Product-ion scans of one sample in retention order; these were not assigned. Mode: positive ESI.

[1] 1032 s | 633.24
589.128:100  515.352:42  559.207:32  533.150:12  601.249:6  534.146:6  557.233:4

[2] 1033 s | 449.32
369.239:100  242.177:71  329.219:36  434.387:15  405.410:11  341.291:10  327.323:10  274.270:9  401.404:9  352.149:7  390.189:7  273.135:6  413.182:6  435.397:6

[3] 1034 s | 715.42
435.192:100  369.199:100  436.341:19  370.215:17  303.242:14  338.230:6  618.282:5

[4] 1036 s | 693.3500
499.167:100  578.111:80  313.137:26  281.312:13  481.183:12  498.509:8  232.132:6  345.704:6  596.378:6  422.916:6  347.296:6  384.028:6  379.296:5  262.079:3

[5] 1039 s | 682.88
423.071:100  649.147:56  261.975:42  650.136:19  664.385:16  601.729:15  424.236:15  506.246:10  234.123:10  441.497:9  602.444:7  553.211:6  611.277:6  587.826:6

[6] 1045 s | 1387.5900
671.409:100  737.308:81  738.323:52  672.441:50  739.379:21  1222.502:15  673.373:13  1221.518:9  1223.527:8  963.357:6  740.364:3  507.365:3  964.420:3  649.446:3

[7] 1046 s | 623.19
497.115:100  479.031:27  451.206:16  605.076:6  577.126:6  357.088:3

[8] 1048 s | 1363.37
941.152:100  923.394:32  1335.284:25  1102.282:21  649.247:19  1084.636:12  1319.470:11  1219.545:10  422.968:9  1173.952:7  798.254:7  1231.364:6  1083.866:6  1220.480:6

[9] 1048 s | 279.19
204.942:100  149.030:23

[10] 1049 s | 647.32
547.139:100  548.096:64  503.239:23  546.160:22  504.221:17  502.307:10  600.204:6  615.102:4  601.298:4  549.181:3

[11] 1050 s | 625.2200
498.139:100  499.173:87  497.137:36  480.064:25  480.981:24  452.158:17  453.169:15  479.119:14  605.943:10  607.188:9  578.117:9  579.206:7  451.137:6  311.093:4

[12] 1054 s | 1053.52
689.418:100  1021.541:83  938.519:70  574.352:49  703.390:30  875.487:29  588.525:12  657.510:10  690.435:10  1022.608:10  979.503:9  906.318:8  843.380:7  592.417:7

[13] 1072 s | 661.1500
554.148:100  555.245:22  574.375:19  629.245:12  633.204:7  543.350:4  601.228:4  628.069:3

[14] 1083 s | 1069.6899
704.468:100  1036.540:79  953.620:61  703.464:51  589.383:35  1037.733:32  588.370:26  890.521:25  705.453:18  954.576:17  952.807:11  994.585:10  590.457:9  672.446:8

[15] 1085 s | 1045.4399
817.266:100  720.392:39  1013.471:31  607.303:12  1012.766:10  1001.524:8  932.410:7  676.448:4

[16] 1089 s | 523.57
326.101:100  402.289:24  450.468:14  294.100:9  195.065:9  466.754:8  505.677:8  213.142:7  480.265:5  327.201:5  491.186:4  506.993:4  283.231:3

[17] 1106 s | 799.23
767.398:100  739.330:89  780.520:88  559.135:66  781.463:50  687.806:33  740.489:26  668.611:26  374.126:23  762.544:20  724.507:19  749.408:18  528.742:18  509.297:15

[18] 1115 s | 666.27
648.401:100  516.373:81  457.302:26  325.218:20  592.580:18  191.099:13  606.711:13  624.572:13  232.038:12  589.225:10  476.524:10  475.509:9  248.182:9  532.494:9

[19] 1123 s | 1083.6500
967.576:100  1050.569:76  968.496:28  966.799:24  1051.624:21  896.528:18  781.497:15  1008.614:13  757.464:8  935.569:8  1049.887:7  780.474:6  782.529:5  763.557:5

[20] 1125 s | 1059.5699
1027.309:100  831.414:96  983.539:70  817.180:39  734.351:23  658.518:21  621.481:18  1015.691:11  704.187:11  607.410:10  982.659:8  914.496:7  1040.338:7  326.259:6

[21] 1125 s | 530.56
326.014:100  457.493:72  514.470:54  408.880:53  503.196:53  458.185:41  474.731:40  472.263:35  294.113:35  471.446:34  409.780:28  494.302:28  488.332:27  513.496:27

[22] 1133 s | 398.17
224.993:100  222.924:65  174.039:27  122.934:16  362.225:14  223.960:12  186.952:10  176.141:9  127.040:8  360.181:7  361.330:5  189.075:5  159.107:3

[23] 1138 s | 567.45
494.334:100  421.331:41  495.353:31  422.324:22  476.400:20  479.352:16  493.573:15  538.352:15  507.373:12  407.327:9  477.482:8  539.295:6  508.481:6  465.356:5

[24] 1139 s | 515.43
353.171:100  185.032:18  486.408:14  501.271:10  500.306:8  498.460:8  259.186:7  455.370:6  327.333:6  496.575:6  497.423:6  307.307:5  440.421:5  446.879:4

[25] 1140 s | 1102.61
522.223:100  902.445:65  977.597:59  1005.405:32  756.460:30  978.550:23  690.383:20  523.306:17  903.504:14  1006.557:14  435.215:13  603.505:12  425.261:12  722.529:11

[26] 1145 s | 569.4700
495.353:100  422.391:38  494.573:29  496.300:23  477.390:19  539.286:15  423.351:14  508.222:14  480.310:10  408.341:9  421.387:8  476.530:7  478.402:6  540.417:5

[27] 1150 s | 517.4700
488.277:100  489.329:60  502.360:14  461.335:13  490.454:11  499.331:11  503.426:7  462.483:4  473.481:4  500.564:3

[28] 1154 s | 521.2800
250.991:100  194.949:32  503.373:16  502.341:9  461.235:7  477.197:7  492.440:6  460.517:3  509.555:3  511.238:3

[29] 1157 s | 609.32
577.094:100  565.265:90  531.284:21  559.334:9  591.200:7  549.238:3

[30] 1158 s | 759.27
565.044:100  644.151:29  379.171:10  468.177:9  347.310:9  300.146:6  450.298:5  547.158:5  741.352:4  662.239:4  499.242:4  232.178:3

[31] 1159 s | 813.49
435.228:100  467.272:93  715.416:54  781.507:48  716.401:35  401.276:32  369.354:28  782.594:19  436.285:17  684.432:13  468.447:11  338.118:10  303.338:7  587.357:7

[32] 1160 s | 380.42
332.356:100  347.362:55  283.181:50  282.249:47  281.305:15  134.825:10  264.147:9  232.071:9  348.312:8  323.328:8  362.212:7  265.054:7  363.130:6  333.720:6

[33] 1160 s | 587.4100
543.234:100  511.341:59  527.242:58  544.376:35  528.323:22  512.295:20  483.263:16  484.581:7  482.226:6  569.265:6  510.621:5  496.305:5  500.388:4  481.299:4

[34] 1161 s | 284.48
87.918:100  101.915:36  240.291:8  85.875:4  275.346:3

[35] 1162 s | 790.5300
772.507:100  771.380:84  757.122:53  753.523:36  745.779:33  503.084:31  754.537:31  512.272:30  730.797:27  577.301:27  604.443:26  758.443:24  543.417:23  627.693:21

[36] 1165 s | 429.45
414.237:100  393.459:92  415.242:61  412.851:51  275.180:48  326.659:44  401.224:35  402.363:34  257.146:30  201.133:28  273.728:24  361.070:21  288.946:19  316.734:18

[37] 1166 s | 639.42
621.202:100  607.243:95  589.255:13  580.305:9  561.293:7  557.179:5  579.292:4

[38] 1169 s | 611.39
592.257:100  593.241:81  532.304:19  533.367:18  560.306:10  591.635:9  578.316:8  579.310:7  567.237:7  561.345:7  564.301:6  552.330:5  531.573:5  516.391:5

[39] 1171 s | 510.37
492.246:100  480.158:93  184.012:64  493.377:59  354.246:51  368.428:51  436.216:33  496.430:30  491.557:29  165.036:29  494.863:28  475.347:28  433.657:27  465.356:25

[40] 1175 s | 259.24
241.167:100  175.122:83  171.197:35  185.201:33  159.163:29  201.084:23  203.059:14  189.072:12  217.178:10  145.060:10  199.095:9  118.938:9  122.896:8  134.998:8

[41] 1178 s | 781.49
435.231:100  369.224:29  436.330:18  684.386:7  762.339:4  370.315:4  338.143:4  403.288:3  685.397:3

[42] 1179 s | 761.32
566.067:100  645.185:38  565.032:37  567.183:30  380.202:9  646.197:9  644.315:9  379.206:7  663.335:5  468.125:5  548.206:4  451.253:4  347.211:4  468.981:4

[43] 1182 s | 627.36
608.258:100  539.315:91  566.338:47  582.347:45  538.483:30  567.299:28  609.281:26  540.315:24  522.305:21  583.353:17  581.733:10  523.278:7  565.400:7  521.436:5

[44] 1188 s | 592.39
574.345:100  352.273:26  573.669:14  533.301:9  334.230:9  556.592:5  532.387:4  338.155:4  531.483:3  313.285:3

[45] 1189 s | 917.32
885.370:100  639.243:43  607.307:12  503.415:3

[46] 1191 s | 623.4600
605.302:100  573.218:95  563.268:59  606.336:25  574.279:24  564.322:21  547.235:21  501.203:17  549.266:12  545.251:11  530.441:8  548.330:7  535.407:7  550.214:6

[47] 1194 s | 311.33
161.015:100  134.955:43  176.970:25  255.118:17  203.076:8  237.120:6

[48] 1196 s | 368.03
350.360:100  302.792:99  307.350:97  349.361:87  247.243:75  332.399:58  255.255:45  109.091:41  261.224:40  280.110:37  353.379:36  111.024:36  219.156:35  132.113:35

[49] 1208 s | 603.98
527.296:100  528.433:37  499.373:32  559.128:24  525.213:22  498.446:19  543.023:18  544.224:17  500.404:15  526.252:14  571.360:13  584.971:10  559.982:10  545.170:9

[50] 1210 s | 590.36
531.282:100  559.400:31  499.273:25  545.421:17  515.524:15  572.296:14  529.353:13  530.194:9  546.282:7  547.488:6  571.338:6  525.937:5  503.519:5  541.321:5

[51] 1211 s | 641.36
623.438:100  622.225:91  549.340:52  581.513:24  563.432:19  608.290:18  377.203:14  609.337:13  347.402:12  545.443:11  483.148:10  289.236:9  237.221:9  343.323:8

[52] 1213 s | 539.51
495.306:100  477.354:89  521.332:75  510.244:40  496.416:39  478.352:29  511.298:25  503.405:23  522.329:21  451.408:19  466.303:18  504.434:12  452.489:7  524.294:6

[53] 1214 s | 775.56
497.379:100  519.304:42  498.393:16  520.438:10  757.385:3

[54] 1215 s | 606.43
588.342:100  352.278:29  547.408:18  334.276:9  546.356:9  570.277:8  530.306:6  548.487:4  589.442:4

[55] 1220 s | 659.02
640.271:100  641.076:52  616.075:20  600.252:16  599.224:8  622.528:8  623.337:7  418.765:7  626.510:7  608.125:7  378.367:6  594.179:6  541.652:6  563.493:6

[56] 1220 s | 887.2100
591.324:100  609.339:54  608.272:44  869.343:42  607.313:17  868.393:16  548.340:7  531.374:5  849.981:4  606.479:4  818.353:3

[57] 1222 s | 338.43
321.215:100  303.284:67  310.261:18  240.249:12  149.072:9  268.245:8  254.247:7  226.248:6  212.251:5  135.052:5  163.126:5  184.133:5  123.030:4  124.981:4

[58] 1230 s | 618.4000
559.143:100  545.257:42  544.147:38  574.409:24  560.186:21  601.730:18  600.856:17  533.734:15  527.303:15  591.372:14  337.420:13  596.442:12  543.468:12  548.577:11

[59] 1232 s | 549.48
521.339:100  522.339:32  531.264:11  493.286:9  503.295:3

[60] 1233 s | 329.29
187.104:100  269.299:95  297.305:84  279.238:82  173.045:79  121.062:60  147.085:56  161.040:55  145.041:53  241.227:51  159.179:50  201.133:49  175.141:47  215.115:41

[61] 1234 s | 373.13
358.178:100  354.306:81  355.135:47  255.148:33  359.353:33  312.367:29  145.092:29  251.088:21  181.134:20  340.413:19  347.279:19  161.198:19  277.295:18  316.940:18

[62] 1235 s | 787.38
561.322:100  551.123:30  577.098:25  559.439:6  325.248:4  768.570:4

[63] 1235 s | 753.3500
735.298:100  522.436:61  734.439:33  469.341:33  521.264:31  722.529:19  720.786:18  715.946:17  721.571:14  611.409:14  536.460:14  429.492:13  500.045:13  657.075:13

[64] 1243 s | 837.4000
611.488:100  581.212:16  599.168:13  373.210:10  579.252:9  818.323:8  819.520:5  776.602:3

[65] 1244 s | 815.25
589.457:100  797.396:24  313.189:22  259.291:22  588.821:19  539.198:12  571.431:11  577.316:10  559.153:9  333.330:7  351.308:7  779.501:7  755.395:5  761.452:5

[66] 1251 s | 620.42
602.460:100  352.197:34  601.824:18  547.384:10  334.246:9  562.195:8  584.473:6  561.299:5

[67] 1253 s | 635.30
544.180:100  575.337:16  545.316:14  557.247:13  603.235:11  571.271:7  529.223:5  576.293:4  548.221:4  585.239:4  617.249:4  516.312:3

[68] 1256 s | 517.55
488.303:100  489.340:61  502.370:17  461.410:11  499.291:8  503.279:6  490.392:5  474.459:4  462.450:3

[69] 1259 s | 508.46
268.091:100  490.246:77  286.208:64  308.170:30  196.046:30  186.000:28  174.013:20  252.187:16  290.159:14  240.145:12  491.261:11  269.242:8  287.041:6  335.236:6

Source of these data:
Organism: Hyalidium penicilliforme
Acquired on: LTQ Advantage Max spectrometer
Method: LTQ Advantage Max
Data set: Cyanobacteria, Hyalidium penicilliforme
